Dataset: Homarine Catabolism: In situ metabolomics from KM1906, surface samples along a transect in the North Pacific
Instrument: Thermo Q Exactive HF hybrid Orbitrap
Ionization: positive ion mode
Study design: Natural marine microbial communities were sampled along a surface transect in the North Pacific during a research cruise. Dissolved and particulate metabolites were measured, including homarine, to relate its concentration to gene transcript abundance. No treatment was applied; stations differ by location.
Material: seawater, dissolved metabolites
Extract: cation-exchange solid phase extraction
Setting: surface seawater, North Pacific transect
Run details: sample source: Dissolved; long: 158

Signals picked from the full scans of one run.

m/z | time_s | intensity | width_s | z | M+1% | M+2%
112.076 | 596 | 6.0e4 | 30 | - | - | -
129.447 | 596 | 2.8e4 | 10 | - | - | -
251.985 | 596 | 2.3e4 | 7 | - | - | -
253.005 | 596 | 2.3e4 | 16 | - | - | -
158.081 | 596 | 2.1e4 | 7 | - | - | -
227.260 | 597 | 3.7e4 | 12 | - | - | -
230.916 | 597 | 2.8e4 | 22 | - | - | -
128.686 | 597 | 2.7e4 | 13 | - | - | -
211.071 | 597 | 1.6e4 | 13 | - | - | -
101.071 | 598 | 9.0e4 | 24 | - | - | -
136.039 | 598 | 4.5e4 | 12 | - | - | -
169.058 | 598 | 4.5e4 | 14 | - | - | -
399.109 | 598 | 2.6e4 | 46 | - | - | -
182.048 | 598 | 2.5e4 | 51 | - | - | -
140.037 | 598 | 2.4e4 | 11 | - | - | -
390.964 | 598 | 2.2e4 | 65 | - | - | -
183.102 | 598 | 2.2e4 | 34 | - | - | -
232.060 | 599 | 3.3e4 | 15 | - | - | -
360.180 | 599 | 2.9e4 | 20 | - | - | -
257.153 | 599 | 2.3e4 | 26 | - | - | -
384.358 | 599 | 1.9e4 | 11 | - | - | -
122.071 | 600 | 2.7e4 | 14 | - | - | -
108.045 | 600 | 2.5e4 | 29 | - | - | -
213.160 | 600 | 2.3e4 | 26 | - | - | -
277.098 | 600 | 1.8e4 | 16 | - | - | -
340.268 | 601 | 2.9e4 | 19 | - | - | -
145.097 | 601 | 2.8e4 | 27 | - | - | -
183.160 | 601 | 2.7e4 | 8 | - | - | -
168.077 | 601 | 2.6e4 | 11 | - | - | -
102.067 | 601 | 1.9e4 | 7 | - | - | -
218.211 | 601 | 1.7e4 | 5 | - | - | -
103.039 | 602 | 2.9e4 | 9 | - | - | -
258.040 | 602 | 2.8e4 | 16 | - | - | -
148.034 | 602 | 2.7e4 | 20 | - | - | -
126.053 | 602 | 2.6e4 | 44 | - | - | -
123.067 | 603 | 2.8e4 | 15 | - | - | -
137.057 | 603 | 2.8e4 | 18 | - | - | -
178.123 | 603 | 2.6e4 | 68 | - | - | -
142.004 | 603 | 2.5e4 | 20 | - | - | -
106.065 | 603 | 2.4e4 | 21 | - | - | -
